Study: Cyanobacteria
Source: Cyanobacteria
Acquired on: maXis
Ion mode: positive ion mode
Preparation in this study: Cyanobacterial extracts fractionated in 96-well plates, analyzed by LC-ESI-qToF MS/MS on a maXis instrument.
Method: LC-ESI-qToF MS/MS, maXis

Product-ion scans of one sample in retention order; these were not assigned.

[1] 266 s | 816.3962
mass = np.array([210.1603, 268.1094, 360.8802, 381.0379, 416.2168, 485.8228, 525.2581, 563.9941, 573.2725, 586.3461, 643.2967, 650.3725, 702.7740, 705.7847, 722.3835, 734.4859, 812.2997, 816.3922])
height = np.array([4, 5, 4, 4, 4, 4, 4, 5, 4, 4, 4, 5, 4, 5, 4, 4, 4, 100])

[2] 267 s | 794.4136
mass = np.array([105.0345, 136.0774, 235.1383, 237.0895, 261.1203, 282.1430, 292.1331, 293.1335, 308.0551, 406.2427, 407.2343, 455.8294, 485.2747, 503.2854, 504.2918, 531.1267, 687.3058, 794.4155])
height = np.array([6, 7, 6, 7, 6, 12, 55, 20, 7, 12, 6, 7, 16, 100, 34, 6, 6, 16])

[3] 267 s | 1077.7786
mass = np.array([196.1012, 250.1430, 260.1845, 315.1943, 395.2532, 396.2540, 450.3196, 491.3837, 550.3796, 551.3845, 551.9447, 554.9132, 624.5897, 719.8983, 781.5953, 845.5334, 927.6064, 985.7557])
height = np.array([3, 4, 3, 3, 12, 4, 4, 4, 100, 36, 3, 3, 5, 3, 3, 4, 3, 4])

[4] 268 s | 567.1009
mass = np.array([319.0188, 360.1213, 361.1302, 362.1273, 363.0049, 377.0139, 395.0351, 402.1342, 403.1383, 404.1259, 418.1146, 445.1192, 531.1183, 532.1241, 533.1231, 547.1077, 565.0795, 567.0991])
height = np.array([3, 6, 3, 4, 3, 5, 3, 18, 7, 3, 3, 5, 18, 6, 3, 4, 12, 100])

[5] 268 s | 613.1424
mass = np.array([157.0883, 185.0845, 210.1476, 211.9982, 228.1594, 235.0647, 310.1666, 312.1799, 313.1810, 314.1868, 388.1518, 389.1624, 390.1548, 422.1161, 424.1173, 517.1458, 611.1216, 613.1371])
height = np.array([12, 16, 45, 21, 18, 12, 19, 87, 32, 21, 86, 12, 12, 19, 13, 14, 20, 100])

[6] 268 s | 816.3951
mass = np.array([144.9852, 210.1456, 226.9429, 272.1292, 319.1780, 424.1226, 457.2534, 525.2724, 530.4886, 557.2451, 634.5616, 637.7995, 650.3919, 690.2718, 704.9644, 737.9519, 814.4948, 816.3932])
height = np.array([6, 5, 5, 4, 4, 4, 5, 5, 4, 5, 4, 4, 6, 5, 4, 5, 4, 100])

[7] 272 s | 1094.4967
mass = np.array([450.3376, 499.9141, 527.2678, 531.1248, 534.7849, 550.3813, 551.3871, 552.3893, 565.0808, 567.0989, 568.0960, 569.0951, 570.0978, 571.1068, 603.1505, 816.3830, 818.4078, 888.2925])
height = np.array([10, 7, 7, 15, 7, 100, 31, 23, 12, 78, 29, 25, 15, 17, 8, 10, 8, 7])

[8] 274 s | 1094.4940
mass = np.array([144.9905, 395.2483, 451.3541, 503.3288, 531.1190, 546.1314, 548.1415, 550.3813, 551.3856, 552.3904, 565.0891, 567.0966, 568.1039, 569.1034, 570.1261, 571.1085, 817.3928, 893.8300])
height = np.array([9, 12, 7, 9, 9, 12, 8, 61, 20, 13, 9, 100, 29, 19, 14, 7, 17, 10])

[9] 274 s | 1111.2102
mass = np.array([407.7544, 500.8314, 512.2808, 524.1057, 524.1740, 531.1221, 532.1190, 533.0973, 565.0817, 566.0859, 567.1010, 568.0986, 569.0932, 570.0992, 571.0900, 581.0723, 583.0588, 585.0623])
height = np.array([7, 8, 8, 7, 7, 11, 10, 7, 16, 13, 100, 35, 40, 15, 15, 8, 8, 7])

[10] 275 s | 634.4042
mass = np.array([119.8857, 125.0215, 210.1495, 211.1496, 223.0549, 225.0738, 232.1304, 339.1871, 350.1599, 351.1651, 352.1722, 353.1806, 520.1086, 565.0800, 567.0956, 569.0898, 632.3857, 634.4041])
height = np.array([6, 7, 38, 8, 16, 48, 9, 7, 7, 6, 27, 10, 5, 6, 12, 6, 15, 100])

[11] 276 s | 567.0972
mass = np.array([248.0329, 266.0510, 319.0196, 360.1231, 377.0231, 378.0244, 394.0875, 396.0891, 402.1353, 403.1346, 436.0954, 437.0979, 438.0945, 487.1343, 531.1214, 533.1212, 565.0850, 567.0959])
height = np.array([4, 4, 5, 7, 8, 3, 8, 3, 20, 4, 12, 4, 8, 4, 15, 5, 100, 100])

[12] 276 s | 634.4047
mass = np.array([100.1126, 169.1018, 185.0819, 210.1478, 224.0582, 225.0733, 226.0750, 232.1323, 352.1742, 353.1729, 479.2737, 480.2784, 500.2131, 565.0850, 567.0966, 568.0933, 632.3898, 634.4056])
height = np.array([7, 5, 5, 21, 5, 60, 8, 12, 34, 6, 11, 5, 4, 5, 6, 6, 16, 100])
